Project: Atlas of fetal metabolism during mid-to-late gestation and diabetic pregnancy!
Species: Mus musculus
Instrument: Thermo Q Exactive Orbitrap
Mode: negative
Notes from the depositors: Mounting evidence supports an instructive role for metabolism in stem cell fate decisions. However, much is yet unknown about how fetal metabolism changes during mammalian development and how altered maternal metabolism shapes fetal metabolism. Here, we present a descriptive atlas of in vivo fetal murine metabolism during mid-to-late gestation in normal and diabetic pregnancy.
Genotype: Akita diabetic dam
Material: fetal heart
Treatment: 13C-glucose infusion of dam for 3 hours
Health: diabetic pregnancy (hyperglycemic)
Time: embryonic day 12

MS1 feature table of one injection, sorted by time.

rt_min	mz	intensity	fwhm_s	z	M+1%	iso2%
1.57	280.2791	2.0e6	27	-	-	-
1.57	255.2203	1.9e6	22	-	-	-
1.57	255.1896	1.9e6	16	-	-	-
1.57	253.2162	1.5e6	24	1	18	72
1.57	255.1222	1.5e6	24	-	-	-
1.57	271.2265	1.4e6	19	-	-	-
1.57	248.0788	1.1e6	22	-	-	-
1.57	401.2887	1.0e6	22	1	30	-
1.57	373.2574	8.8e5	24	-	-	-
1.57	239.2002	8.8e5	14	-	-	-
1.57	335.1847	8.5e5	25	-	-	-
1.57	255.2573	8.0e5	16	-	-	-
1.57	309.1727	7.3e5	22	-	-	-
1.57	280.1377	7.2e5	22	-	-	-
1.57	278.2635	7.0e5	22	-	-	-
1.57	585.5069	6.4e5	14	1	54	-
1.57	283.3183	6.2e5	22	-	-	-
1.57	311.2213	5.7e5	19	-	-	-
1.57	283.2135	5.5e5	30	-	-	-
1.57	223.0268	5.3e5	22	-	-	-
1.57	225.1845	5.0e5	22	-	-	-
1.57	508.4704	4.9e5	16	-	-	-
1.57	315.2160	4.8e5	14	-	-	-
1.57	403.3046	4.8e5	30	-	-	-
1.57	270.2062	4.7e5	19	-	-	-
1.57	536.5018	4.6e5	16	-	-	-
1.57	346.1755	4.5e5	25	-	-	-
1.57	278.1994	4.1e5	24	-	-	-
1.57	280.2929	4.1e5	22	-	-	-
1.57	70.8157	3.8e5	22	-	-	-
1.57	283.2277	3.8e5	24	-	-	-
1.57	301.2371	3.8e5	16	-	-	-
1.57	459.3243	3.7e5	22	-	-	-
1.57	235.1323	3.7e5	16	-	-	-
1.57	240.0575	3.6e5	25	-	-	-
1.57	421.2238	3.4e5	22	-	-	-
1.57	463.1635	3.3e5	14	-	-	-
1.57	283.1996	2.8e5	25	-	-	-
1.57	351.2193	2.8e5	14	-	-	-
1.57	790.5210	2.8e5	30	-	-	-
1.61	280.2631	2.5e8	27	1	20	2
1.61	278.2476	1.1e8	24	1	19	1
1.61	199.1687	7.7e6	16	1	13	-
1.61	385.1766	5.9e6	22	1	20	6
1.61	185.1530	3.9e6	16	1	9	-
1.61	329.2679	3.4e6	24	1	24	-
1.61	342.2630	2.7e6	24	1	18	-
1.61	239.0582	2.7e6	25	-	-	-
1.61	355.1661	2.3e6	22	1	19	-
1.61	279.2319	1.9e6	27	-	-	-
1.61	299.2577	1.8e6	22	1	18	-
1.61	276.2321	1.7e6	24	1	19	-
1.61	269.1384	9.7e5	19	-	-	-
1.61	372.2732	8.9e5	27	-	-	-
1.61	412.1746	8.1e5	19	1	23	-
1.61	197.1529	7.5e5	16	-	-	-
1.61	819.5541	7.5e5	27	-	-	-
1.61	322.2372	6.7e5	24	-	-	-
1.61	255.3434	5.9e5	11	-	-	-
1.61	70.0658	5.8e5	27	-	-	-
1.61	371.2783	5.8e5	24	-	-	-
1.61	255.2094	5.4e5	22	-	-	-
1.61	283.1357	5.3e5	24	-	-	-
1.61	241.1795	5.2e5	19	-	-	-
1.61	313.2368	5.2e5	19	-	-	-
1.61	283.1904	5.0e5	16	-	-	-
1.61	295.2260	5.0e5	19	-	-	-
1.61	255.1964	4.8e5	19	-	-	-
1.61	279.1619	4.7e5	22	-	-	-
1.61	239.1276	4.7e5	19	-	-	-
1.61	211.1688	4.6e5	16	-	-	-
1.61	353.1981	4.5e5	25	-	-	-
1.61	373.2939	4.4e5	24	-	-	-
1.61	403.1870	3.9e5	14	-	-	-
1.61	227.2471	3.6e5	19	-	-	-
1.61	233.1533	3.3e5	24	-	-	-
1.61	251.2000	2.6e5	27	-	-	-
1.66	254.2477	1.5e7	27	1	21	2
1.66	296.2579	9.8e6	22	1	21	-
1.66	292.2268	7.3e6	24	1	21	-
1.66	171.1373	6.2e6	14	1	13	-
1.66	205.1581	5.4e6	24	1	13	-
1.66	310.2373	5.4e6	24	1	21	-
1.66	385.1636	4.5e6	19	1	23	-
1.66	294.2421	4.3e6	22	1	17	-
1.66	265.1068	4.1e6	22	1	15	10
1.66	401.1583	1.8e6	24	1	25	-
1.66	324.2524	1.7e6	27	1	24	-
1.66	280.2760	1.3e6	27	-	-	-
1.66	340.2474	1.2e6	27	1	22	-
1.66	253.1434	1.1e6	16	-	-	-
1.66	412.1870	1.1e6	19	-	-	-
1.66	211.1324	1.1e6	16	-	-	-
1.66	280.3115	1.0e6	19	1	22	-
1.66	227.1620	9.3e5	27	-	-	-
1.66	255.2613	8.1e5	11	-	-	-
1.66	280.2837	7.2e5	24	-	-	-
1.66	280.2349	6.8e5	22	-	-	-
1.66	280.2974	6.7e5	14	-	-	-
1.66	301.2001	6.6e5	16	-	-	-
1.66	339.2265	6.6e5	22	-	-	-
1.66	213.1481	6.5e5	16	-	-	-
1.66	169.1216	6.1e5	22	-	-	-
1.66	278.1953	5.3e5	24	-	-	-
1.66	183.1373	5.3e5	14	-	-	-
1.66	278.2970	4.9e5	22	-	-	-
1.66	429.1534	4.8e5	16	-	-	-
1.66	255.2694	4.7e5	19	-	-	-
1.66	287.1847	3.8e5	14	-	-	-
1.66	485.3581	3.7e5	22	-	-	-
1.66	85.0277	3.2e5	30	-	-	-
1.66	421.1533	3.0e5	24	-	-	-
1.66	241.0705	3.0e5	19	-	-	-
1.66	252.2321	2.8e5	22	-	-	-
1.66	139.1110	2.8e5	22	-	-	-
1.66	209.1532	2.8e5	11	-	-	-
1.66	269.1743	2.7e5	27	-	-	-
1.70	157.1216	1.7e7	14	1	10	-
1.70	417.1533	8.8e6	22	1	24	4
1.70	312.2529	7.8e6	19	1	17	3
1.70	314.2685	7.4e6	19	1	18	-
1.70	226.2161	2.8e6	22	1	17	-
1.70	308.2216	2.4e6	19	1	17	-
1.70	155.1059	1.6e6	19	-	-	-
1.70	198.1847	1.2e6	19	-	-	-
1.70	280.2122	1.2e6	24	1	22	-
1.70	306.2057	9.8e5	19	-	-	-
1.70	282.2787	9.0e5	30	-	-	-
1.70	145.0488	8.4e5	22	-	-	-
1.70	280.3185	7.9e5	24	-	-	-
1.70	341.2424	6.0e5	16	-	-	-
1.70	280.3279	5.3e5	27	-	-	-
1.70	210.1483	5.2e5	19	-	-	-
1.70	290.2113	4.5e5	19	-	-	-
1.70	346.2134	3.9e5	14	-	-	-
1.70	323.2324	3.4e5	16	-	-	-
1.70	255.1588	3.4e5	16	-	-	-
1.70	524.2752	2.9e5	16	-	-	-
1.70	322.2006	2.9e5	25	-	-	-
1.75	143.1059	4.4e7	14	1	8	-
1.75	165.0391	5.6e6	14	-	-	-
1.75	467.1577	1.5e6	14	1	26	-
1.75	326.2318	1.4e6	19	-	-	-
1.75	460.3256	8.4e5	22	1	28	-
1.75	500.2752	7.6e5	22	1	36	-
1.75	199.1323	5.9e5	19	-	-	-
1.75	166.0387	5.2e5	16	-	-	-
1.75	227.1273	4.4e5	22	-	-	-
1.75	286.2729	4.4e5	27	-	-	-
1.75	486.3409	3.7e5	19	-	-	-
1.75	167.0359	3.7e5	14	-	-	-
1.75	215.1636	3.4e5	11	-	-	-
1.75	201.1228	3.1e5	16	-	-	-
1.75	393.2755	3.1e5	22	-	-	-
1.75	484.3257	3.0e5	22	-	-	-
1.75	299.2209	2.6e5	14	-	-	-
1.80	148.9507	5.8e6	16	-	-	-
1.80	233.0752	5.3e6	16	2	21	-
1.80	328.2475	4.9e6	16	1	19	-
1.80	163.0747	4.2e6	14	1	12	-
1.80	556.3225	1.7e6	19	1	34	-
1.80	141.0903	1.2e6	16	-	-	-
1.80	465.1418	9.6e5	14	1	23	-
1.80	184.1326	7.2e5	14	-	-	-
1.80	242.1747	6.0e5	11	-	-	-
1.80	584.3538	5.1e5	24	-	-	-
1.80	324.2165	5.1e5	22	-	-	-
1.80	285.2053	5.0e5	22	-	-	-
1.80	185.1166	5.0e5	19	-	-	-
1.80	580.3218	4.4e5	19	-	-	-
1.80	582.3378	4.2e5	19	-	-	-
1.80	604.3226	3.9e5	16	-	-	-
1.80	255.1730	3.8e5	27	-	-	-
1.80	162.0179	3.7e5	14	-	-	-
1.80	99.0434	3.4e5	16	-	-	-
1.80	330.2632	2.6e5	16	-	-	-
1.80	240.1593	2.6e5	14	-	-	-
1.84	170.1169	2.2e6	19	1	10	-
1.84	232.0674	1.5e6	14	2	22	-
1.84	431.1326	1.3e6	19	1	31	-
1.84	202.0526	1.1e6	11	-	-	-
1.84	253.0706	5.9e5	14	-	-	-
1.84	142.0982	5.8e5	11	-	-	-
1.84	307.2109	5.6e5	19	-	-	-
1.84	341.2789	5.5e5	22	-	-	-
1.84	433.1481	3.7e5	22	-	-	-
1.84	344.2424	3.1e5	14	-	-	-
1.84	432.2942	2.8e5	11	-	-	-
1.84	198.1482	2.7e5	19	-	-	-
1.84	182.1169	2.7e5	19	-	-	-
1.89	129.0903	1.6e7	14	1	6	-
1.89	239.1751	6.7e6	14	1	14	-
1.89	227.1751	2.4e6	11	-	-	-
1.89	415.1378	1.1e6	16	1	18	-
1.89	186.1483	8.3e5	8	-	-	-
1.89	352.1512	5.6e5	8	-	-	-
1.89	156.1012	4.0e5	16	-	-	-
1.89	313.1180	4.0e5	11	-	-	-
1.89	213.1116	3.8e5	22	-	-	-
1.89	151.0383	3.6e5	16	-	-	-
1.89	224.1276	2.9e5	19	-	-	-
1.89	187.1322	2.6e5	25	-	-	-
1.93	127.0747	1.1e6	11	-	-	-
1.93	164.9763	1.1e6	11	-	-	-
1.93	171.1009	1.0e6	16	-	-	-
1.93	300.1801	9.7e5	8	-	-	-
1.93	135.0903	9.7e5	11	-	-	-
1.93	207.0104	9.1e5	11	-	-	-
1.93	271.1904	8.1e5	11	-	-	-
1.93	213.1591	6.8e5	8	-	-	-
1.93	165.0176	6.2e5	14	-	-	-
1.93	199.0960	5.8e5	14	-	-	-
1.93	145.0852	4.9e5	11	-	-	-
1.93	173.1166	4.3e5	19	-	-	-
1.93	145.1216	4.3e5	11	-	-	-
1.93	194.9871	4.1e5	8	-	-	-
1.93	240.1225	3.9e5	8	-	-	-
1.93	226.1432	3.7e5	14	-	-	-
1.93	249.1121	3.4e5	11	-	-	-
1.93	169.0853	3.3e5	25	-	-	-
1.93	201.1117	3.1e5	16	-	-	-
1.93	181.9901	3.0e5	8	-	-	-
1.93	154.0855	2.6e5	8	-	-	-
1.98	199.1436	6.7e7	11	1	11	-
1.98	115.0748	5.5e7	11	-	-	-
1.98	190.1432	2.3e7	11	1	9	-
1.98	135.0434	2.3e7	11	1	8	-
1.98	254.1149	6.6e6	11	1	9	-
1.98	112.9839	4.6e6	8	-	-	-
1.98	181.1330	4.4e6	8	-	-	-
1.98	129.0540	3.4e6	11	-	-	-
1.98	202.1068	2.3e6	11	-	-	-
1.98	113.0591	1.7e6	11	-	-	-
1.98	685.4317	1.4e6	8	1	44	-
1.98	200.1276	1.4e6	11	-	-	-
1.98	257.1744	1.4e6	11	-	-	-
1.98	172.1326	1.3e6	11	-	-	-
1.98	157.0852	1.3e6	11	-	-	-
1.98	243.1588	1.2e6	11	-	-	-
1.98	237.1230	1.1e6	33	-	-	-
1.98	242.1384	9.2e5	11	-	-	-
1.98	615.3038	8.2e5	11	-	-	-
1.98	159.1009	7.1e5	19	-	-	-
1.98	283.1175	7.0e5	11	-	-	-
1.98	184.0963	6.8e5	8	-	-	-
1.98	139.0747	6.0e5	11	-	-	-
1.98	143.0696	5.8e5	22	-	-	-
1.98	214.1432	5.7e5	11	-	-	-
1.98	241.1432	5.6e5	11	-	-	-
1.98	185.0803	5.6e5	14	-	-	-
1.98	203.0909	4.7e5	8	-	-	-
1.98	187.0959	4.5e5	19	-	-	-
1.98	306.0750	4.4e5	8	-	-	-
1.98	229.1431	4.2e5	14	-	-	-
1.98	173.0802	4.2e5	11	-	-	-
1.98	217.1065	4.2e5	11	-	-	-
1.98	308.1158	4.1e5	8	-	-	-
1.98	205.1065	4.1e5	11	-	-	-
1.98	149.0589	4.0e5	11	-	-	-
1.98	146.0230	3.7e5	8	-	-	-
1.98	189.1116	3.7e5	16	-	-	-
1.98	215.1273	2.8e5	16	-	-	-
1.98	212.1277	2.7e5	11	-	-	-
2.02	101.0591	3.1e6	39	-	-	-
2.07	103.0383	4.9e5	23	-	-	-
2.07	190.0526	4.2e5	45	-	-	-
2.12	115.0382	3.0e5	30	-	-	-
2.17	148.9991	7.6e6	24	1	4	-
2.17	91.0204	1.3e6	27	-	-	-
2.17	179.0097	1.1e6	24	-	-	-
2.17	665.2980	8.9e5	18	1	37	-
2.17	206.0207	3.7e5	21	-	-	-
2.22	121.0624	5.4e5	18	-	-	-
2.26	121.0123	4.5e6	12	1	8	-
2.26	121.0409	2.5e6	12	-	-	-
2.26	120.9916	1.9e6	9	-	-	-
2.26	121.0083	1.2e6	15	-	-	-
2.26	186.1118	1.1e6	58	1	9	-
2.32	121.0277	5.9e8	37	1	0	-
2.32	122.0310	4.6e7	37	1	3	-
2.32	77.0379	1.6e6	37	1	8	-
2.32	99.0434	3.0e5	43	-	-	-
2.32	93.0329	2.8e5	40	-	-	-
2.37	121.0231	3.4e6	37	-	-	-
2.37	121.0241	3.2e6	19	-	-	-
2.37	121.0348	1.0e6	43	-	-	-
2.42	121.0627	1.8e6	19	1	8	-
2.42	121.0389	5.3e5	22	-	-	-
2.47	121.0147	2.7e6	13	-	-	-
2.47	154.9967	6.3e5	19	-	-	-
2.47	125.0336	4.6e5	37	-	-	-
2.52	121.0411	3.4e6	13	-	-	-
2.52	121.0362	8.1e5	22	-	-	-
2.52	117.0539	7.4e5	50	-	-	-
2.52	116.9266	3.8e5	16	-	-	-
2.58	121.0131	3.4e6	34	-	-	-
2.58	194.0111	2.6e5	34	-	-	-
2.63	121.0462	1.6e6	16	1	9	-
2.68	87.0435	1.4e6	47	-	-	-
2.68	121.0448	1.3e6	43	1	11	-
2.68	120.9930	1.1e6	25	-	-	-
2.73	121.0190	1.2e6	34	1	7	-
2.79	166.0526	4.0e6	112	1	6	-
2.79	121.0376	8.2e5	40	-	-	-
2.84	85.0278	4.2e5	41	-	-	-
2.89	217.0022	7.9e5	47	1	7	33
2.89	121.0194	7.1e5	19	1	11	-
2.94	133.9900	5.0e5	28	-	-	-
3.00	138.0178	3.3e5	41	-	-	-
3.05	103.0383	2.2e6	41	-	-	-
3.31	218.1019	7.5e6	57	1	9	-
3.31	111.0183	2.1e6	29	1	7	1
3.36	87.0071	4.7e5	35	1	9	-
3.36	437.2116	4.6e5	47	1	22	5
3.41	73.0279	6.4e5	41	1	4	-
3.63	134.0454	1.8e6	44	1	6	-
3.63	130.0492	4.0e5	47	1	7	-
3.63	142.0491	2.8e5	47	1	10	4
3.68	166.0162	1.1e6	38	1	5	5
3.73	103.0383	9.2e6	38	1	5	1
3.73	89.0227	1.4e6	9	-	-	-
3.78	92.0328	1.3e6	9	-	-	-
3.78	298.1045	4.2e5	54	1	11	-
3.84	90.0261	2.2e6	9	-	-	-
3.84	181.0489	7.6e5	38	1	9	-
3.84	196.0268	4.9e5	38	1	8	5
3.89	160.0597	5.8e5	48	1	7	-
3.89	89.0124	4.5e5	19	-	-	-
3.94	178.0162	4.0e6	38	1	5	4
3.94	183.0410	2.9e5	48	-	-	-
3.94	89.0151	2.6e5	13	1	13	24
3.99	92.0327	2.6e7	16	1	0	1
3.99	164.0699	3.7e6	22	1	8	1
3.99	89.0448	5.1e5	25	1	12	7
3.99	190.0502	5.0e5	32	1	13	-
4.05	89.0227	1.1e8	32	1	11	7
4.05	187.0402	1.1e6	29	1	23	14
4.10	89.0132	1.2e6	19	1	10	5
4.10	89.0256	9.2e5	29	1	3	73
4.10	89.0200	8.2e5	35	1	10	8
4.10	89.0307	3.9e5	22	-	-	-
4.10	92.0234	2.8e5	13	-	-	-
4.10	186.0438	2.8e5	29	1	22	94
4.10	89.0189	2.6e5	35	1	13	24
4.15	92.0327	2.7e7	32	1	0	-
4.15	243.0607	3.7e5	35	1	14	-
4.15	89.0282	2.7e5	35	1	10	25
4.21	135.0645	3.3e6	32	1	5	1
4.21	360.0696	9.0e5	42	1	13	3
4.21	89.0107	2.8e5	22	-	-	-
4.26	166.0526	3.7e6	60	-	-	-
4.26	89.0141	7.4e5	26	-	-	-
4.26	89.0003	3.4e5	26	1	11	8
4.26	89.0454	2.7e5	35	-	-	-
4.26	89.0170	2.7e5	29	-	-	-
4.31	91.0295	5.6e6	22	-	-	-
4.31	89.0325	6.5e5	16	1	4	-
4.37	152.0005	2.4e6	16	1	4	4
4.37	94.9789	1.0e6	117	-	-	-
4.37	135.0295	6.8e5	29	1	7	-
4.42	128.0336	1.3e6	38	1	7	3
4.42	91.0383	3.5e5	35	-	-	-
4.47	89.0227	3.9e7	10	-	-	-
4.47	130.0856	7.0e6	41	1	6	-
4.53	146.9642	2.2e6	10	-	-	-
4.53	306.0564	1.2e6	19	1	14	4
4.53	119.0332	2.6e5	48	-	-	-
4.58	89.0228	2.0e7	13	-	-	-
4.58	217.0814	6.8e5	32	1	20	12
4.58	273.0749	3.7e5	28	-	-	-
4.74	155.0080	7.6e5	31	1	16	5
4.79	202.1069	3.6e5	38	1	10	-
4.85	178.0704	4.5e5	31	1	7	3
4.85	144.0284	2.9e5	25	1	8	-
4.89	146.0441	3.1e6	25	1	5	66
4.89	199.0706	2.8e5	22	1	14	-
4.89	139.0131	2.7e5	25	-	-	-
4.95	267.0722	4.6e5	31	1	12	-
5.05	203.0810	1.8e6	28	1	12	-
5.05	124.9897	3.0e5	25	-	-	-
5.11	298.9615	5.1e5	12	-	-	-
5.11	199.0033	3.6e5	37	-	-	-
5.11	199.0647	3.3e5	12	1	10	-
5.16	199.0064	4.6e5	31	-	-	-
5.21	199.0360	7.5e7	31	1	5	1
5.21	399.0805	3.0e7	25	1	11	3
5.21	421.0625	8.1e5	34	1	12	3
5.21	410.1234	5.4e5	44	1	13	5
5.21	610.1673	2.8e5	28	1	20	-
5.26	621.1064	9.1e5	25	1	19	5
5.26	199.0666	5.2e5	22	1	6	-
5.26	407.0662	3.5e5	25	1	16	-
5.31	199.0464	4.4e5	22	-	-	-
5.36	191.0181	1.1e7	31	1	7	1
5.36	391.0629	4.6e6	22	1	13	3
5.36	383.0448	1.5e6	22	1	14	4
5.41	129.0176	4.1e6	34	1	6	1
5.41	242.0768	5.8e5	31	1	10	-
5.47	221.0180	5.4e5	47	1	5	-
5.52	187.0959	6.8e5	25	1	10	-
